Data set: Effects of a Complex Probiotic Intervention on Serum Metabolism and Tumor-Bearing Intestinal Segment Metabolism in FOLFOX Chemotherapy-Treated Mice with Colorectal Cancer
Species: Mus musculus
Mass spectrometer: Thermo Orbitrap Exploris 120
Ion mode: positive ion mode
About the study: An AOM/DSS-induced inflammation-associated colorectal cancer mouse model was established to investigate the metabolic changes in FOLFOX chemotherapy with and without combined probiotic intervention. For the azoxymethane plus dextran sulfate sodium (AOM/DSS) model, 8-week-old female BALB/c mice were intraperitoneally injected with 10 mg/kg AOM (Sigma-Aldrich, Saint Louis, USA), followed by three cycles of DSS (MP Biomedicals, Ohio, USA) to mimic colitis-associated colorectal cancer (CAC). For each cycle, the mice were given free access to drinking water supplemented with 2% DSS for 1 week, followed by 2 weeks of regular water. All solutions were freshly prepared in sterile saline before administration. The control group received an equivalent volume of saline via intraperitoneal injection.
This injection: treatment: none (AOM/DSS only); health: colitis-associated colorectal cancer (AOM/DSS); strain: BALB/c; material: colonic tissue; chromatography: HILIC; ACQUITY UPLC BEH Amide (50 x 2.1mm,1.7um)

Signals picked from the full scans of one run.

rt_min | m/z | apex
3.81 | 276.192 | 3.6e6
3.82 | 147.076 | 1.5e7
3.82 | 405.209 | 1.3e7
3.82 | 355.011 | 5.8e6
3.83 | 132.077 | 4.8e6
3.83 | 134.045 | 3.2e6
3.86 | 242.078 | 2.9e8
3.86 | 264.061 | 2.2e7
3.86 | 361.183 | 6.6e6
3.86 | 280.035 | 4.4e6
3.86 | 184.073 | 4.3e6
3.88 | 276.166 | 4.7e6
3.90 | 256.094 | 1.6e7
3.90 | 158.165 | 8.9e6
3.90 | 200.032 | 4.8e6
3.91 | 245.113 | 1.0e7
3.92 | 260.171 | 2.3e7
3.92 | 261.144 | 1.3e7
3.92 | 276.119 | 5.0e6
3.92 | 304.017 | 3.0e6
3.93 | 260.053 | 1.6e7
3.93 | 282.035 | 9.8e6
3.93 | 156.077 | 4.6e6
3.94 | 213.123 | 1.5e7
3.94 | 147.076 | 1.2e7
3.94 | 401.061 | 9.5e6
3.94 | 308.091 | 5.9e6
3.94 | 249.119 | 4.4e6
3.94 | 423.043 | 3.4e6
3.95 | 246.156 | 4.6e7
3.95 | 306.075 | 5.7e6
3.97 | 246.146 | 6.2e6
3.97 | 231.097 | 3.9e6
3.98 | 247.094 | 3.6e6
4.05 | 132.077 | 3.1e6
4.06 | 310.176 | 9.6e6
4.07 | 258.110 | 5.9e7
4.07 | 226.084 | 1.1e7
4.07 | 147.076 | 1.0e7
4.07 | 130.050 | 3.1e6
4.07 | 148.060 | 3.0e6
4.08 | 335.073 | 2.5e7
4.08 | 348.070 | 1.8e7
4.08 | 308.091 | 8.9e6
4.08 | 357.055 | 7.7e6
4.09 | 246.156 | 3.5e6
4.14 | 218.150 | 8.0e6
4.15 | 262.151 | 3.0e6
4.17 | 322.070 | 9.7e6
4.17 | 247.094 | 6.9e6
4.17 | 339.097 | 3.0e6
4.18 | 232.140 | 6.9e6
4.18 | 303.177 | 6.5e6
4.24 | 304.161 | 8.9e6
4.27 | 158.165 | 6.5e6
4.27 | 277.103 | 3.2e6
4.28 | 272.172 | 3.1e6
4.31 | 156.077 | 7.0e6
4.33 | 431.236 | 3.6e6
4.48 | 233.149 | 6.4e6
4.52 | 142.026 | 8.7e6
4.55 | 272.089 | 1.9e7
4.57 | 613.159 | 7.2e6
4.63 | 184.073 | 4.3e8
4.64 | 367.139 | 4.1e6
4.65 | 206.055 | 4.4e6
4.66 | 262.050 | 3.4e7
4.66 | 203.150 | 1.3e7
4.74 | 242.642 | 9.0e6
4.86 | 175.118 | 5.7e7
4.87 | 147.113 | 5.0e6
4.91 | 156.077 | 7.3e6
4.91 | 189.159 | 4.7e6
5.02 | 246.181 | 1.1e7
5.21 | 83.060 | 3.7e6
5.25 | 83.060 | 3.5e6
5.28 | 158.165 | 5.1e6
5.82 | 74.096 | 4.8e6
5.89 | 74.096 | 5.6e6
